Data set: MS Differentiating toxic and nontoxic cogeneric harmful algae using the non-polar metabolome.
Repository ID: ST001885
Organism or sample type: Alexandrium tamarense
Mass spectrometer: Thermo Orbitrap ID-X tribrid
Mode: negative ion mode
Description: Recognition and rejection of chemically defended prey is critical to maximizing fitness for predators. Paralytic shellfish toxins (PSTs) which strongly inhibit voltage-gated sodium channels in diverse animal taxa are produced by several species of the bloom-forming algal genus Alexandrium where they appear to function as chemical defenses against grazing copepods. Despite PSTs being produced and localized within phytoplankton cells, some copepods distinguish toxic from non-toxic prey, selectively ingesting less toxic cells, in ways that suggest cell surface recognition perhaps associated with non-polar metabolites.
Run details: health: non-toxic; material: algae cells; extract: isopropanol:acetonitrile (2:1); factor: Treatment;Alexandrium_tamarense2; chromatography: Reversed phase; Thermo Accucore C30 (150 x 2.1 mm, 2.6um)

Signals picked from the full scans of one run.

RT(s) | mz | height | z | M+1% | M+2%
380 | 791.616 | 2.9e5 | 1 | 53 | 19
380 | 824.534 | 1.8e5 | - | - | -
380 | 1101.468 | 1.4e5 | 1 | 99 | 81
381 | 773.630 | 6.7e5 | 1 | 50 | 12
381 | 605.551 | 3.0e5 | 1 | 48 | -
381 | 749.703 | 2.5e5 | 1 | 71 | -
381 | 509.459 | 2.4e5 | 1 | 41 | -
381 | 1123.714 | 1.6e5 | 1 | 65 | -
382 | 731.528 | 4.1e5 | 1 | 37 | -
382 | 355.019 | 1.6e5 | - | - | -
382 | 1151.741 | 1.5e5 | 1 | 75 | -
382 | 813.598 | 2.0e5 | 1 | 47 | -
383 | 1147.747 | 4.7e5 | 1 | 84 | 51
383 | 1655.098 | 1.8e5 | - | - | -
383 | 851.641 | 1.7e5 | 1 | 71 | -
383 | 1680.110 | 1.5e5 | 1 | 158 | 105
383 | 1281.832 | 9.2e5 | 1 | 75 | 34
383 | 818.592 | 4.8e5 | 1 | 56 | 19
383 | 1504.063 | 1.5e5 | 1 | 62 | -
384 | 1125.549 | 8.6e5 | 1 | 84 | 37
384 | 1029.563 | 2.4e5 | - | - | -
385 | 1141.686 | 2.2e5 | 1 | 105 | -
385 | 1028.561 | 2.1e5 | - | - | -
385 | 1114.816 | 1.5e5 | 1 | 56 | -
385 | 1001.543 | 5.8e5 | 1 | 76 | 43
385 | 815.626 | 5.3e5 | 1 | 48 | -
385 | 1801.230 | 1.9e5 | - | - | -
385 | 1071.715 | 1.8e5 | 1 | 75 | -
385 | 1026.589 | 1.6e5 | - | - | -
385 | 170.833 | 1.6e5 | - | - | -
386 | 1094.802 | 2.1e5 | 1 | 48 | -
386 | 1069.757 | 1.6e5 | 1 | 102 | -
387 | 725.499 | 4.6e5 | 1 | 55 | -
387 | 1580.079 | 3.2e5 | 1 | 96 | -
387 | 1254.794 | 1.9e5 | 1 | 64 | -
387 | 724.503 | 1.7e5 | - | - | -
387 | 1361.964 | 1.4e5 | 1 | 134 | -
387 | 859.667 | 6.4e5 | 1 | 46 | -
387 | 1210.005 | 5.5e5 | 1 | 80 | -
387 | 1407.879 | 4.6e5 | 1 | 88 | 35
387 | 719.532 | 3.4e5 | 1 | 44 | -
387 | 1025.586 | 3.1e5 | - | - | -
387 | 173.436 | 2.0e5 | - | - | -
387 | 777.733 | 1.9e5 | - | - | -
388 | 613.505 | 5.2e5 | 1 | 44 | -
388 | 927.469 | 5.1e5 | 1 | 74 | 50
388 | 1236.021 | 4.8e5 | 1 | 105 | 27
388 | 722.594 | 4.2e5 | 1 | 41 | -
388 | 677.645 | 3.6e5 | - | - | -
388 | 1307.847 | 2.8e5 | 1 | 89 | 36
388 | 975.682 | 2.3e5 | 1 | 62 | -
388 | 481.463 | 1.8e5 | - | - | -
388 | 1143.700 | 1.8e5 | 1 | 51 | -
388 | 823.646 | 1.8e5 | 1 | 81 | -
388 | 1169.919 | 1.7e5 | 1 | 106 | -
388 | 667.878 | 1.5e5 | 2 | 109 | -
388 | 901.693 | 7.9e5 | 1 | 57 | 28
388 | 719.583 | 7.3e5 | 1 | 50 | -
388 | 1521.109 | 5.5e5 | 1 | 78 | 34
388 | 647.634 | 4.8e5 | 1 | 40 | -
388 | 747.724 | 4.0e5 | 1 | 46 | -
388 | 1520.105 | 3.6e5 | - | - | -
388 | 1002.509 | 3.5e5 | 1 | 38 | 31
388 | 1047.715 | 3.5e5 | 1 | 60 | -
388 | 761.703 | 3.5e5 | - | - | -
388 | 629.491 | 3.4e5 | 1 | 26 | -
388 | 1455.913 | 3.0e5 | 1 | 80 | 52
388 | 734.712 | 2.6e5 | - | - | -
388 | 1606.096 | 2.4e5 | 1 | 118 | -
388 | 1262.020 | 2.4e5 | 1 | 96 | -
388 | 973.666 | 2.2e5 | 1 | 77 | -
388 | 1208.029 | 2.1e5 | - | - | -
388 | 551.542 | 2.0e5 | 1 | 36 | -
388 | 849.662 | 1.8e5 | 1 | 59 | -
388 | 895.704 | 1.8e5 | - | - | -
388 | 621.582 | 1.6e5 | - | - | -
388 | 765.589 | 1.6e5 | - | - | -
389 | 869.688 | 4.3e5 | 1 | 63 | -
389 | 745.708 | 4.1e5 | 1 | 62 | -
389 | 751.515 | 4.0e5 | 1 | 43 | -
389 | 1001.506 | 3.3e5 | - | - | -
389 | 749.703 | 2.9e5 | - | - | -
389 | 174.956 | 2.1e5 | - | - | -
389 | 543.504 | 2.0e5 | - | - | -
389 | 983.540 | 1.5e5 | - | - | -
389 | 713.528 | 1.5e5 | - | - | -
389 | 755.539 | 4.0e5 | 1 | 44 | 28
389 | 1234.044 | 4.0e5 | 1 | 65 | 38
389 | 743.677 | 3.0e5 | 1 | 54 | -
389 | 579.535 | 2.6e5 | 1 | 48 | -
389 | 1101.728 | 2.5e5 | 1 | 83 | -
389 | 1003.713 | 1.8e5 | - | - | -
389 | 1028.605 | 1.6e5 | 1 | 74 | -
390 | 1288.036 | 3.3e5 | 1 | 79 | 36
390 | 619.567 | 3.0e5 | 1 | 55 | -
390 | 745.599 | 2.9e5 | - | - | -
390 | 248.961 | 2.6e5 | - | - | -
390 | 1062.065 | 1.9e5 | 1 | 86 | -
390 | 1049.694 | 1.7e5 | 1 | 70 | -
390 | 830.621 | 1.6e5 | 1 | 55 | -
